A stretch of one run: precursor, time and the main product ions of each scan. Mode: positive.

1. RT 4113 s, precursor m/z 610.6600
Product m/z | I(rel) (%)
300.3256 | 100
301.3292 | 99
357.3916 | 51
297.3343 | 48
296.3307 | 43
353.3967 | 32
356.3883 | 31
591.6639 | 24
352.3932 | 22
282.3153 | 15
283.3187 | 14
302.3323 | 11
358.3945 | 9
339.3810 | 9
285.0087 | 9
592.6703 | 8
354.4007 | 6
149.0445 | 6
355.0692 | 6
338.3795 | 5
298.3362 | 5
329.3595 | 4
325.3676 | 4
221.0844 | 4
299.0612 | 4
328.3567 | 4
563.6354 | 3

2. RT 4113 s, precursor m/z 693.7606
Product m/z | I(rel) (%)
675.9020 | 100
674.9546 | 45
273.2611 | 33
676.9099 | 30
633.8845 | 9
635.8331 | 9
659.0070 | 8
659.9963 | 8
662.9464 | 8
634.9375 | 7
657.9639 | 7
592.9298 | 7
380.4698 | 7
637.7180 | 6
661.0143 | 6
203.0985 | 6

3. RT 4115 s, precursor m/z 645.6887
Product m/z | I(rel) (%)
627.8274 | 100
587.7606 | 15
626.9298 | 10
628.8253 | 9
609.8732 | 8
603.8782 | 7
477.7016 | 6
561.7770 | 6
547.8004 | 6
519.7540 | 5
588.7795 | 4
571.7831 | 4
589.8152 | 4
599.8856 | 4
585.8369 | 4
575.8425 | 4
165.1575 | 3
151.1041 | 3
505.7410 | 3
533.6523 | 3
491.6701 | 3

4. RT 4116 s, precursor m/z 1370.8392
Product m/z | I(rel) (%)
769.8678 | 100
1353.5219 | 57
768.7576 | 52
325.2370 | 47
1354.5719 | 35
767.5397 | 33
810.7911 | 25
796.6927 | 25
900.8219 | 24
1043.0619 | 24
533.5262 | 23
1199.0840 | 23
758.8789 | 23
1120.9161 | 21
429.4178 | 20
1120.0918 | 20
1339.6057 | 20
795.7418 | 18
534.4286 | 18
786.8704 | 18
785.6968 | 17
561.6511 | 17
756.6525 | 15
714.8990 | 15
820.0868 | 15
1277.2595 | 15
1311.8381 | 15
822.7758 | 15
784.8633 | 14
743.8708 | 14
353.3074 | 14
812.8590 | 14
742.7872 | 14
666.6824 | 13
457.4226 | 13
442.4475 | 13

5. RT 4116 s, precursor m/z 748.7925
Product m/z | I(rel) (%)
730.9983 | 100
690.9597 | 36
731.9370 | 25
730.0363 | 18
554.8176 | 10
607.7875 | 10
712.9563 | 10
184.1186 | 8
688.9437 | 6
692.7980 | 5
705.8430 | 4
704.0090 | 4
553.8940 | 3
492.7475 | 3
703.0482 | 3

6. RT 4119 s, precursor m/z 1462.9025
Product m/z | I(rel) (%)
429.4724 | 100
1446.8091 | 81
1135.0707 | 67
533.6155 | 65
1403.7587 | 49
864.0149 | 49
822.9434 | 48
888.7192 | 48
352.3820 | 43
534.5482 | 43
861.8147 | 42
1212.2000 | 42
862.9417 | 41
889.8303 | 41
325.3836 | 39
638.6330 | 37
796.9153 | 36
455.5231 | 36
1432.5897 | 34
1446.0780 | 34
848.9664 | 33
881.4600 | 33
859.8319 | 32
351.3643 | 32
377.3143 | 31
573.6266 | 28
820.5420 | 27
871.2294 | 27
353.2061 | 27
1003.8270 | 27
379.4268 | 27
903.8541 | 26
1213.1345 | 26
740.7008 | 26
457.8105 | 25
1291.3461 | 25

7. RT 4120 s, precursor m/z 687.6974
Product m/z | I(rel) (%)
670.9518 | 100
669.9950 | 20
658.9398 | 13
319.3861 | 7
671.8896 | 5
630.8992 | 4
629.9116 | 4
652.9589 | 3
628.9325 | 3

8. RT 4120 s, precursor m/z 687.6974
Product m/z | I(rel) (%)
669.9095 | 100
319.3612 | 22
668.9218 | 22
555.8473 | 18
629.8524 | 16
627.8580 | 15
651.8707 | 12
554.8313 | 10
631.8966 | 9
670.7125 | 8
571.8405 | 7
603.8478 | 6
585.7729 | 6
519.7033 | 6
533.5900 | 6
561.7456 | 5
589.8489 | 5
556.8217 | 5
547.7446 | 5
505.6818 | 5
613.9205 | 5
611.8452 | 4
477.6833 | 4
655.9192 | 4
645.9304 | 4
431.3494 | 4
628.8745 | 4
641.9608 | 4
575.7753 | 3
491.7785 | 3
643.8755 | 3

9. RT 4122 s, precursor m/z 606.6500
Product m/z | I(rel) (%)
588.8298 | 100
587.8397 | 19
589.8275 | 18
301.2701 | 8
548.8647 | 8
560.9226 | 6
357.6567 | 5
546.8354 | 5
570.8261 | 5

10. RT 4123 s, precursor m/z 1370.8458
Product m/z | I(rel) (%)
1353.6680 | 100
1198.1183 | 72
1352.5841 | 68
758.7843 | 62
767.9551 | 53
795.7032 | 45
759.8467 | 43
821.8878 | 42
760.8524 | 41
325.3311 | 39
1120.1600 | 38
783.9165 | 37
757.7871 | 34
1339.5243 | 33
849.7762 | 33
741.7112 | 32
457.4108 | 30
665.6656 | 29
575.7805 | 29
469.5150 | 27
455.5123 | 26
533.5887 | 26
1310.5620 | 26
1042.0366 | 24
637.6824 | 24
351.4204 | 24
822.8134 | 24
810.9329 | 23
793.3732 | 23
441.4798 | 23
1334.7356 | 22
561.4420 | 22
977.9666 | 21
850.7928 | 20
767.0117 | 20
823.9055 | 19

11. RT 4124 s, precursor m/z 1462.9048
Product m/z | I(rel) (%)
429.5114 | 100
1444.6981 | 83
533.5526 | 83
1212.0167 | 83
561.6171 | 64
457.4980 | 52
559.6429 | 51
637.6753 | 51
665.6619 | 50
769.7062 | 48
877.0428 | 48
1445.6267 | 45
741.6758 | 43
795.8113 | 42
353.2711 | 42
325.3666 | 39
1134.1243 | 38
899.9619 | 37
587.6248 | 37
859.9840 | 36
873.8969 | 35
887.8408 | 35
691.6040 | 34
443.5437 | 34
573.5380 | 34
1055.7322 | 32
1003.9573 | 30
903.9081 | 30
483.3892 | 29
547.5554 | 29
455.4901 | 28
860.9250 | 27
901.8684 | 27
663.7194 | 24
877.9850 | 24
575.6703 | 24

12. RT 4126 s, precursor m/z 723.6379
Product m/z | I(rel) (%)
705.9348 | 100
704.9967 | 86
662.9292 | 53
663.9274 | 43
606.8491 | 29
706.8340 | 28
667.8223 | 27
578.8329 | 17
625.8111 | 15
665.8513 | 14
599.7915 | 14
665.0885 | 12
596.4316 | 11
666.9165 | 10
438.7058 | 9
687.9510 | 9
592.8759 | 8
688.9023 | 7
691.9030 | 7
686.9691 | 7
556.9359 | 6
679.0863 | 6
367.4349 | 6
597.6039 | 6
649.7864 | 6
660.0017 | 5
652.8616 | 5
661.0557 | 5
679.8434 | 5
676.9962 | 5
690.9325 | 5
595.2430 | 5
678.0035 | 5
680.7629 | 5
441.6644 | 4
692.9423 | 4

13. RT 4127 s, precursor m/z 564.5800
Product m/z | I(rel) (%)
299.0537 | 100
546.7655 | 41
545.7175 | 19
535.7736 | 15
547.6945 | 15
536.7760 | 9
520.7664 | 9
283.0836 | 6
327.2252 | 5
506.6508 | 4
507.7439 | 4
493.7240 | 4
528.7411 | 4
491.7287 | 3
518.6906 | 3

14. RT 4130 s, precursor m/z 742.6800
Product m/z | I(rel) (%)
525.6682 | 100
524.6769 | 74
724.9441 | 74
723.9736 | 67
523.6758 | 20
601.6420 | 16
553.7047 | 15
683.8768 | 13
441.5388 | 13
684.8312 | 12
686.8918 | 9
682.8834 | 8
685.8107 | 7
552.7048 | 7
707.0323 | 6
725.9573 | 6
414.5034 | 5
715.0566 | 5
439.5088 | 5
710.9897 | 5
574.8732 | 5
681.8148 | 4
711.9878 | 4
700.9785 | 3
699.9432 | 3
713.0057 | 3
699.0625 | 3

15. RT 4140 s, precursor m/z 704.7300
Product m/z | I(rel) (%)
686.9473 | 100
687.9553 | 62
686.1679 | 17
648.8884 | 10
668.9585 | 7
672.9551 | 7
647.0007 | 7
669.9442 | 7
644.9996 | 6
674.9802 | 5
184.0511 | 4
605.1162 | 4
662.9907 | 3
676.9730 | 3

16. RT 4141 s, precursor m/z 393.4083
Product m/z | I(rel) (%)
375.4608 | 100
333.7194 | 24
323.6940 | 14
347.7195 | 9
148.9749 | 9
281.2804 | 8
167.1960 | 7
287.2036 | 6
324.7770 | 5
268.2854 | 5
196.2252 | 5
168.2104 | 5
99.1252 | 5
253.7275 | 4
373.9614 | 4
253.0673 | 4
350.0998 | 3
358.3003 | 3

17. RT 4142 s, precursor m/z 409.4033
Product m/z | I(rel) (%)
390.7018 | 100
392.4745 | 96
349.4124 | 68
122.9658 | 40
177.0530 | 35
125.0441 | 34
110.8854 | 33
351.3991 | 32
165.2166 | 29
363.6965 | 22
255.2697 | 20
153.1919 | 19
381.2577 | 19
283.3129 | 18
309.3844 | 17
189.1964 | 13
184.1498 | 13
368.4542 | 13
377.4560 | 12
393.4264 | 12

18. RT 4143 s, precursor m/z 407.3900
Product m/z | I(rel) (%)
390.4225 | 100
323.2790 | 33
137.0601 | 18
350.4124 | 17
305.3448 | 17
138.0221 | 16
304.6825 | 14
405.4414 | 13
391.3611 | 13
330.3333 | 11
322.2700 | 11
219.9577 | 11
253.8091 | 11
398.0970 | 9
302.2722 | 9
135.0092 | 9

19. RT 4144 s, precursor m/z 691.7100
Product m/z | I(rel) (%)
673.9346 | 100
672.9331 | 47
635.8060 | 36
550.7401 | 27
674.9399 | 16
655.8957 | 14
578.8770 | 12
631.8220 | 9
664.0951 | 9
383.3874 | 8
635.1054 | 8
663.0169 | 7
632.8802 | 5
659.9501 | 5
654.8922 | 5
648.9341 | 5
633.9517 | 5
268.2623 | 4
439.4735 | 4
649.9004 | 4
577.8454 | 4
645.9414 | 4
630.9089 | 3
229.1754 | 3
645.0621 | 3
425.6646 | 3
618.8400 | 3
646.8918 | 3

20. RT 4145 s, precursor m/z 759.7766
Product m/z | I(rel) (%)
742.0199 | 100
703.8910 | 22
714.1263 | 15
184.2119 | 15
741.0602 | 14
728.1222 | 10
703.1395 | 8
642.9330 | 8
723.9624 | 8
742.8979 | 8
700.0431 | 6
713.4174 | 4
503.4988 | 4
505.6876 | 4
531.7800 | 4
702.0481 | 3
281.2478 | 3
686.0487 | 3

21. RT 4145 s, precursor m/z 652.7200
Product m/z | I(rel) (%)
296.3029 | 100
324.3342 | 96
295.2994 | 71
323.3306 | 51
325.3373 | 42
297.3058 | 41
352.3669 | 9
356.3881 | 8
268.2711 | 7
328.3574 | 7
95.0857 | 6
634.6845 | 5
563.6288 | 5
267.2690 | 5
353.3708 | 4
109.1011 | 4
351.3619 | 4
329.3610 | 4
282.3148 | 4
357.3910 | 4
97.1011 | 3

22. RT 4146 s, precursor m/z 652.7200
Product m/z | I(rel) (%)
634.9478 | 100
633.9075 | 52
352.6516 | 32
606.8190 | 28
358.6669 | 15
635.8066 | 15
492.7749 | 14
596.9022 | 14
298.0928 | 13
526.6732 | 10
564.8330 | 8
326.3359 | 7
607.9306 | 7
616.8500 | 6
592.8644 | 6
620.6502 | 5
624.9918 | 5
589.9637 | 5
398.6947 | 5
563.9319 | 4
592.0262 | 4
567.9528 | 3

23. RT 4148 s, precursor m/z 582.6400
Product m/z | I(rel) (%)
564.0273 | 100
325.6695 | 11
565.2019 | 6
353.7144 | 6
352.6985 | 4

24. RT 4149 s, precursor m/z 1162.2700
Product m/z | I(rel) (%)
581.6417 | 100
580.6391 | 49
582.6455 | 48

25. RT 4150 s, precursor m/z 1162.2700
Product m/z | I(rel) (%)
581.8490 | 100
580.8721 | 52
582.8183 | 48

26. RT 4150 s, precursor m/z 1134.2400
Product m/z | I(rel) (%)
553.6106 | 100
581.6418 | 99
552.6074 | 55
582.6448 | 54
580.6387 | 48
554.6139 | 46
296.3299 | 5
297.3346 | 4

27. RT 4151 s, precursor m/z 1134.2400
Product m/z | I(rel) (%)
581.8681 | 100
553.8165 | 92
582.8435 | 55
552.8072 | 48
580.8727 | 47
554.8147 | 46
583.5688 | 4

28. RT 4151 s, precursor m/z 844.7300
Product m/z | I(rel) (%)
573.7058 | 100
547.6864 | 69
827.9973 | 58
575.6923 | 20
545.6513 | 14
827.2417 | 14
809.9709 | 9
601.7079 | 8
574.6740 | 5
659.8435 | 5
521.6592 | 5
826.0895 | 4
184.1823 | 3
573.0237 | 3

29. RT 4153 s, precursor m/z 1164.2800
Product m/z | I(rel) (%)
582.6444 | 100
583.6486 | 66
581.6410 | 60
584.6519 | 16
580.6399 | 14
297.3340 | 8
325.3658 | 6
564.6334 | 5
296.3329 | 4
298.3370 | 3
565.6363 | 3
324.3604 | 3
353.3945 | 3

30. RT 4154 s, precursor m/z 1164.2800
Product m/z | I(rel) (%)
582.8851 | 100
583.8745 | 71
581.9164 | 68
584.8601 | 18
580.9000 | 17

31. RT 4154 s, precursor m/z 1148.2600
Product m/z | I(rel) (%)
581.8434 | 100
567.8283 | 88
568.8230 | 52
582.8154 | 51
566.8538 | 50
580.8469 | 49

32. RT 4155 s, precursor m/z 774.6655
Product m/z | I(rel) (%)
580.8532 | 100
757.0336 | 16
441.4621 | 15
756.0231 | 11
581.4819 | 5
757.9009 | 3
589.9087 | 3

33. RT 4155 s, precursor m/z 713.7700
Product m/z | I(rel) (%)
582.6449 | 100
581.6413 | 47
132.1381 | 20
580.6384 | 8
133.1415 | 7

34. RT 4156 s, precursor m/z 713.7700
Product m/z | I(rel) (%)
581.8958 | 100
582.8705 | 76
580.8983 | 17
583.6389 | 5
695.9332 | 4

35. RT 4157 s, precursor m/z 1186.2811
Product m/z | I(rel) (%)
606.6523 | 100
580.6381 | 97
599.4882 | 17
296.3306 | 8
588.6422 | 7
352.3958 | 6
562.6258 | 5
627.5220 | 5
324.3608 | 4
581.6374 | 4
605.6470 | 4
356.3881 | 3
555.2640 | 3
604.6271 | 3
106.9086 | 3
350.3788 | 3

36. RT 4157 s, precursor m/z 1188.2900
Product m/z | I(rel) (%)
608.9072 | 100
580.8777 | 64
607.9102 | 16
581.8622 | 13
606.9058 | 7
582.8442 | 5
575.6550 | 3

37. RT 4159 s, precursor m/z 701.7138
Product m/z | I(rel) (%)
683.9112 | 100
583.8389 | 37
582.8546 | 17
682.9130 | 12
665.8914 | 10
584.8569 | 10
645.7383 | 10
643.8272 | 8
435.5320 | 8
323.3430 | 8
309.3165 | 7
547.6639 | 7
379.4574 | 7
281.2492 | 7
561.7710 | 7
533.6611 | 6
631.9007 | 6
617.8309 | 6
505.6815 | 5
295.3598 | 5
641.8917 | 5
581.9799 | 5
225.1973 | 5
655.9663 | 5
589.8086 | 5
267.3044 | 5
575.7952 | 5
627.9624 | 5
603.8715 | 5
613.9059 | 5
684.8777 | 4
253.3090 | 4
585.8413 | 3
211.1708 | 3
197.1434 | 3

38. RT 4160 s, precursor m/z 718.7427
Product m/z | I(rel) (%)
701.9707 | 100
700.9974 | 43
577.7777 | 20
699.9841 | 11
683.9589 | 9
662.9005 | 7
687.0725 | 5
682.9745 | 3
686.0081 | 3

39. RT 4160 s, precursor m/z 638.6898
Product m/z | I(rel) (%)
109.1008 | 100
95.0856 | 97
111.1169 | 80
201.1272 | 76
123.1164 | 70
260.2053 | 67
357.3909 | 63
299.3142 | 58
135.0801 | 58
137.1314 | 57
97.1015 | 56
329.3636 | 56
191.1794 | 56
292.7039 | 53
353.3909 | 52
323.3744 | 50
505.3963 | 45
130.9099 | 44
110.0422 | 43
110.1202 | 43
111.0573 | 40
405.0827 | 39
252.9153 | 38

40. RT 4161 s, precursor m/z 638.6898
Product m/z | I(rel) (%)
621.8713 | 100
622.8698 | 33
621.0362 | 19
583.7806 | 15
582.8984 | 15
575.9475 | 14
579.7693 | 12
356.8124 | 12
423.7145 | 11
603.9810 | 9
581.7566 | 8
604.9213 | 8
579.0923 | 7
471.6699 | 6
527.7065 | 6
593.7953 | 6
597.7121 | 6
355.6569 | 5
590.9424 | 5
551.7053 | 5
485.6859 | 5
565.9612 | 4
358.6955 | 4
576.8746 | 4
607.7637 | 4

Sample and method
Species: Homo sapiens
Acquired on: LTQ Orbitrap Velos
Treatment: mock infection
Time: 48 h
Method: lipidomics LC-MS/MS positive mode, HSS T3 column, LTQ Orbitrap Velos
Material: primary human airway epithelial cells
Dataset: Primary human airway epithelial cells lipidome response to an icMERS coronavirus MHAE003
